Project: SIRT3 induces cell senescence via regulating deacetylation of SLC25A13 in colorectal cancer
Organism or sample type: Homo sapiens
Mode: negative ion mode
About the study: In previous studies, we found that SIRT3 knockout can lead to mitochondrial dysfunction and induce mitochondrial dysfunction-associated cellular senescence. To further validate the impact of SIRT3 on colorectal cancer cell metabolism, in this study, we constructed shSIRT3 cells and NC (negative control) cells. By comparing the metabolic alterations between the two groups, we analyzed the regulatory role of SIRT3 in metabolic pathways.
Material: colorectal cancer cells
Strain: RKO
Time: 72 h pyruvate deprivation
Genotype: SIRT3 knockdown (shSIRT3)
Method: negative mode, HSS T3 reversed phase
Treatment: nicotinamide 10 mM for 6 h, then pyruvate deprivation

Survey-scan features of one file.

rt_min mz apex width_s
7.86 89.9894 6.3e5 189
7.88 162.8372 4.8e5 27
7.88 199.8978 2.5e5 143
7.89 157.8611 2.6e5 25
7.89 124.8893 1.8e5 31
7.91 205.8381 1.5e6 25
7.91 160.8402 4.8e5 27
7.91 170.8690 2.2e5 43
7.93 195.8092 1.4e6 23
7.93 201.8004 2.2e5 23
7.94 241.8907 4.4e5 30
7.94 297.8258 2.7e5 31
7.96 145.9288 2.1e5 145
7.98 90.9904 3.2e5 151
7.99 207.8352 1.5e6 25
7.99 215.8670 1.3e6 26
7.99 217.8641 9.1e5 25
8.01 209.8323 5.2e5 26
8.01 227.8930 5.0e5 25
8.03 233.9292 6.6e5 152
8.03 411.0102 4.1e5 10
8.03 178.0493 2.2e5 241
8.04 606.0718 1.0e6 8
8.04 631.9358 5.5e5 23
8.06 329.0840 4.5e5 5
8.06 581.0292 3.6e5 11
8.08 117.0174 2.0e6 266
8.08 127.0130 1.7e6 279
8.08 640.1578 1.6e6 4
8.08 337.0428 1.2e6 4
8.08 243.0609 1.1e6 5
8.08 338.0648 7.6e5 5
8.08 133.0130 7.3e5 6
8.08 265.0565 7.0e5 4
8.08 191.0181 7.0e5 4
8.08 280.0674 4.5e5 5
8.08 299.0862 3.2e5 4
8.08 449.1318 3.1e5 5
8.08 678.0929 2.6e5 4
8.09 586.1398 2.1e6 4
8.09 664.1153 2.0e6 4
8.09 775.1460 1.9e6 4
8.09 642.0826 1.5e6 4
8.09 630.1291 1.5e6 4
8.09 151.0240 1.4e6 4
8.09 271.0671 1.3e6 4
8.09 729.2666 1.3e6 4
8.09 483.2191 1.3e6 4
8.09 352.0884 1.2e6 3
8.09 707.1628 1.2e6 4
8.09 645.1395 1.1e6 4
8.09 321.0478 1.1e6 5
8.09 556.1176 1.1e6 4
8.09 313.0778 1.0e6 4
8.09 773.1945 1.0e6 4
8.09 490.1054 9.8e5 4
8.09 464.0959 9.7e5 4
8.09 653.1525 9.6e5 4
8.09 298.0779 9.6e5 4
8.09 497.0997 9.5e5 4
8.09 396.0521 9.3e5 3
8.09 376.0650 9.2e5 4
8.09 519.1567 8.9e5 4
8.09 817.2580 8.7e5 4
8.09 420.1064 8.6e5 3
8.09 289.0667 8.5e5 6
8.09 178.0717 8.5e5 5
8.09 588.1369 8.2e5 4
8.09 477.1640 8.2e5 4
8.09 305.0458 8.1e5 5
8.09 651.0942 8.1e5 4
8.09 613.1579 7.9e5 4
8.09 347.0717 7.9e5 3
8.09 247.0477 7.9e5 4
8.09 346.0542 7.3e5 4
8.09 473.1450 6.9e5 4
8.09 634.1041 6.9e5 4
8.09 683.1620 6.7e5 4
8.09 572.1121 6.7e5 4
8.09 697.1787 6.7e5 4
8.09 446.0954 6.6e5 4
8.09 365.0487 6.1e5 4
8.09 467.0892 6.0e5 4
8.09 740.1841 5.8e5 4
8.09 470.2234 5.5e5 4
8.09 103.0018 5.4e5 13
8.09 299.0619 5.3e5 4
8.09 289.1390 5.3e5 6
8.09 390.0963 5.3e5 4
8.09 411.0713 5.1e5 6
8.09 433.1385 5.1e5 4
8.09 418.0911 5.1e5 4
8.09 436.1011 5.0e5 6
8.09 431.1222 4.9e5 3
8.09 297.0702 4.8e5 4
8.09 648.1384 4.7e5 4
8.09 666.0944 4.7e5 4
8.09 439.0229 4.6e5 5
8.09 304.0600 4.5e5 13
8.09 823.1497 4.4e5 4
8.09 667.0910 4.3e5 4
8.09 974.3903 4.2e5 3
8.09 479.1429 3.6e5 4
8.09 691.1002 3.3e5 4
8.09 466.0499 3.2e5 4
8.09 350.1078 2.8e5 4
8.10 235.0446 2.0e6 4
8.10 579.1886 1.5e6 3
8.10 530.0830 1.3e6 3
8.10 459.1174 1.3e6 3
8.10 495.0995 1.3e6 3
8.10 320.0573 1.2e6 5
8.10 341.0376 1.1e6 4
8.10 549.0857 9.5e5 4
8.10 360.1398 9.2e5 5
8.10 380.0596 7.5e5 5
8.10 488.1440 7.2e5 3
8.10 458.1774 7.0e5 3
8.10 585.2134 6.4e5 4
8.10 390.0806 5.8e5 3
8.10 568.1095 5.7e5 3
8.10 562.1167 5.2e5 3
8.10 272.0880 5.0e5 7
8.10 326.1091 3.7e5 3
8.10 156.0284 3.2e5 183
8.10 558.0618 2.9e5 4
8.12 554.1381 2.0e6 4
8.12 309.1112 2.0e6 4
8.12 351.0585 1.5e6 4
8.12 570.1329 1.3e6 5
8.12 411.0251 1.2e6 4
8.12 217.0339 1.1e6 3
8.12 602.1230 9.8e5 3
8.12 358.1240 9.1e5 5
8.12 399.1518 8.6e5 4
8.12 531.1381 7.4e5 4
8.12 342.1040 7.1e5 4
8.12 479.1254 6.8e5 4
8.12 330.1292 6.5e5 3
8.12 294.0831 6.3e5 4
8.12 305.0528 6.2e5 4
8.12 374.0850 5.7e5 6
8.12 295.0924 5.6e5 3
8.12 130.0127 5.1e5 10
8.12 118.0127 4.1e5 15
8.12 434.0691 4.0e5 3
8.12 629.0510 3.8e5 6
8.12 495.6011 3.7e5 6
8.12 308.1603 3.5e5 4
8.12 429.1246 3.0e5 4
8.13 200.0548 1.9e6 4
8.13 214.0706 1.8e6 5
8.13 547.1061 1.7e6 5
8.13 116.0334 1.3e6 315
8.13 561.5377 1.2e6 5
8.13 202.1069 9.3e5 5
8.13 302.1346 9.0e5 5
8.13 406.0904 8.4e5 5
8.13 342.0933 6.8e5 6
8.13 270.1448 6.0e5 4
8.13 301.1027 4.8e5 4
8.13 327.0480 4.7e5 5
8.13 388.1707 4.3e5 3
8.13 450.1171 3.8e5 5
8.13 349.1059 3.6e5 5
8.13 188.0547 3.1e5 6
8.13 78.9170 2.8e5 72
8.13 242.0405 2.4e5 6
8.13 253.0565 1.9e5 17
8.15 382.0988 2.0e6 4
8.15 265.0928 1.4e6 4
8.15 524.1723 1.3e6 4
8.15 481.1049 1.2e6 4
8.15 330.0930 1.2e6 4
8.15 489.1279 1.2e6 5
8.15 351.0038 1.0e6 5
8.15 196.0599 9.5e5 4
8.15 84.9493 8.7e5 9
8.15 447.2076 6.9e5 3
8.15 321.1113 5.2e5 5
8.15 420.1430 4.7e5 5
8.15 673.7538 4.7e5 4
8.15 216.0499 4.6e5 5
8.15 273.0716 4.4e5 5
8.15 110.0229 3.9e5 67
8.15 336.0494 3.6e5 8
8.15 185.0551 2.4e5 5
8.15 172.0598 2.3e5 5
8.15 291.0823 2.2e5 5
8.16 325.0430 1.6e6 4
8.16 326.1232 1.6e6 4
8.16 360.0857 1.4e6 4
8.16 316.1499 1.4e6 9
8.16 438.0991 1.2e6 4
8.16 344.1449 1.1e6 3
8.16 386.0039 1.0e6 4
8.16 686.1390 9.2e5 6
8.16 303.1548 7.8e5 3
8.16 308.9930 7.7e5 4
8.16 312.0009 6.2e5 5
8.16 230.0657 5.7e5 7
8.16 202.0704 5.3e5 4
8.16 232.0579 5.3e5 4
8.16 354.9982 5.1e5 4
8.16 417.1076 4.5e5 6
8.16 561.1486 4.3e5 4
8.16 382.0087 4.2e5 8
8.16 643.1668 4.0e5 4
8.16 227.0660 3.5e5 7
8.16 147.0433 3.0e5 4
8.16 112.0385 3.0e5 105
8.16 552.1151 2.5e5 4
8.16 158.0441 2.0e5 20
8.18 265.0819 1.8e6 4
8.18 221.0917 1.4e6 4
8.18 505.1071 1.4e6 4
8.18 327.0837 1.1e6 4
8.18 249.0615 1.0e6 4
8.18 314.1345 9.7e5 4
8.18 266.1022 9.5e5 3
8.18 236.0915 9.3e5 12
8.18 473.1328 9.2e5 5
8.18 372.1397 7.4e5 4
8.18 434.1222 6.2e5 4
8.18 206.0807 5.8e5 4
8.18 315.0822 5.6e5 5
8.18 226.0707 5.2e5 5
8.18 424.1346 4.8e5 4
8.18 190.0163 4.6e5 9
8.18 533.1538 3.8e5 5
8.18 291.0645 3.0e5 10
8.20 958.3959 1.8e6 4
8.20 279.0835 1.4e6 4
8.20 259.0383 1.2e6 6
8.20 359.0995 8.4e5 4
8.20 234.0793 8.2e5 5
8.20 187.1071 7.6e5 5
8.20 322.0330 5.4e5 6
8.20 404.1119 4.6e5 9
8.20 235.1075 4.2e5 3
8.20 192.0320 3.6e5 5
8.20 342.1292 3.5e5 6
8.20 244.1288 2.4e5 5
8.20 156.0397 2.0e5 21
8.21 271.0924 2.2e6 5
8.21 129.0174 1.6e6 13
8.21 261.0539 1.5e6 10
8.21 227.1023 1.3e6 5
8.21 501.1933 1.3e6 4
8.21 317.0976 1.3e6 4
8.21 553.1257 1.2e6 5
8.21 451.0944 1.1e6 4
8.21 99.0181 7.4e5 93
8.21 225.0867 5.8e5 7
8.21 352.0620 4.6e5 4
8.21 544.2238 4.5e5 4
8.21 130.0854 4.0e5 7
8.21 153.0287 4.0e5 109
8.21 273.1445 3.9e5 7
8.21 433.1361 3.8e5 5
8.21 373.1713 3.4e5 5
8.21 443.1418 3.2e5 6
8.21 126.0178 3.0e5 28
8.21 323.1235 2.1e5 6
8.23 459.1941 2.2e6 4
8.23 317.0189 2.1e6 4
8.23 271.0136 2.0e6 4
8.23 316.0787 1.9e6 4
8.23 303.1185 1.8e6 4
8.23 272.0217 1.8e6 4
8.23 392.1480 1.7e6 4
8.23 313.0246 1.3e6 4
8.23 161.0801 1.2e6 4
8.23 219.0994 1.1e6 4
8.23 114.0178 1.1e6 42
8.23 141.0287 1.1e6 19
8.23 306.9902 1.0e6 5
8.23 302.0634 1.0e6 4
8.23 216.0864 9.5e5 5
8.23 308.0974 8.1e5 5
8.23 86.0229 8.0e5 24
8.23 96.0072 8.0e5 90
8.23 274.0218 7.8e5 4
8.23 137.0338 7.4e5 87
8.23 144.0281 7.4e5 4
8.23 267.0193 7.3e5 4
8.23 123.0181 6.8e5 105
8.23 359.0299 6.0e5 4
8.23 307.9983 5.8e5 4
8.23 152.0447 5.7e5 89
8.23 446.1222 4.9e5 5
8.23 328.1499 4.7e5 4
8.23 186.0754 4.4e5 8
8.23 276.0606 4.1e5 4
8.23 172.0962 4.1e5 9
8.23 320.0269 4.1e5 4
8.23 359.1557 3.7e5 8
8.23 332.1450 3.3e5 12
8.23 115.0130 3.3e5 22
8.23 197.0552 3.2e5 5
8.23 168.0397 3.2e5 17
8.23 143.0444 3.1e5 39
8.23 91.0282 3.0e5 5
8.23 182.0555 2.8e5 13
8.23 304.0112 2.8e5 4
8.23 225.9836 2.4e5 4
8.23 194.0555 2.1e5 37
8.23 100.0385 1.9e5 37
8.24 343.0964 1.0e6 4
8.24 374.1553 8.4e5 12
8.24 368.1194 5.9e5 8
8.24 525.1641 5.2e5 7
8.24 440.1307 5.1e5 3
8.24 227.1385 4.9e5 6
8.24 645.7355 4.7e5 4
8.24 356.1449 4.5e5 4
8.24 121.0388 3.6e5 88
8.24 401.1661 3.5e5 8
8.24 343.9744 3.2e5 4
8.24 819.0153 2.8e5 7
8.24 159.0394 2.3e5 38
8.26 293.1131 1.2e6 5
8.26 113.0338 8.0e5 51
8.26 346.1603 6.1e5 7
8.26 295.0957 5.2e5 4
8.26 575.1640 4.8e5 5
8.26 409.0043 3.7e5 18
8.26 260.0766 3.2e5 5
8.26 237.0614 2.0e5 20
8.27 360.0857 1.6e6 4
8.27 284.1604 1.0e6 5
8.27 220.0965 9.8e5 4
8.27 391.1245 8.3e5 3
8.27 216.1227 6.7e5 6
8.27 285.0717 6.1e5 5
8.27 275.1027 3.4e5 5
8.27 408.1399 3.0e5 6
8.27 229.1544 2.7e5 4
8.27 413.2026 2.4e5 5
8.27 324.1915 2.1e5 4
8.27 165.0303 2.1e5 6
8.27 358.0688 2.0e5 5
8.29 271.0689 2.0e6 4
8.29 214.0707 1.6e6 4
8.29 367.0357 1.4e6 4
8.29 420.1067 1.3e6 4
8.29 335.1237 1.2e6 4
8.29 390.0146 9.7e5 3
8.29 394.0089 9.6e5 3
8.29 242.0658 8.9e5 5
8.29 351.0117 8.6e5 3
8.29 415.0203 8.0e5 4
8.29 377.0644 7.0e5 4
8.29 348.0036 6.6e5 5
8.29 236.0585 6.1e5 4
8.29 261.0869 5.9e5 4
8.29 87.0433 5.4e5 7
8.29 219.0761 5.3e5 3
8.29 517.1587 4.3e5 7
8.29 218.0210 4.0e5 4
8.29 547.1693 3.7e5 5
8.29 288.0715 3.6e5 4
8.29 408.1749 3.5e5 3
8.29 554.6614 3.0e5 5
8.29 168.0649 2.6e5 12
8.29 302.0872 2.1e5 5
8.29 350.1343 1.8e5 4
8.31 88.0021 1.9e6 19
8.31 98.0229 1.4e6 91
8.31 425.1413 1.2e6 4
8.31 129.0287 4.7e5 41
8.31 112.0021 4.5e5 26
8.31 157.0237 3.1e5 19
8.31 109.0024 2.3e5 16
8.31 198.0505 2.1e5 18
8.31 219.0860 2.1e5 4
8.33 503.2342 1.7e6 5
8.33 337.1393 4.4e5 7
8.33 305.0801 4.1e5 5
8.33 94.0280 2.3e5 103
8.33 381.2129 2.3e5 5
8.33 476.1689 2.2e5 4
8.33 358.1971 1.9e5 4
8.34 160.8402 1.1e6 25
8.34 162.8373 1.0e6 25
8.34 333.0901 6.0e5 3
8.34 274.0923 4.2e5 4
8.34 402.0961 4.1e5 5
8.34 318.1445 3.9e5 4
8.34 311.1238 3.8e5 4
8.34 164.8344 3.6e5 26
8.34 287.1060 2.9e5 5
8.34 336.1188 2.9e5 8
8.34 245.0590 2.3e5 8
8.36 612.2729 1.9e6 5
8.36 170.0442 1.3e6 4
8.36 318.1083 6.2e5 4
8.36 99.0433 5.0e5 5
8.36 344.1813 4.4e5 5
8.36 325.1157 4.4e5 8
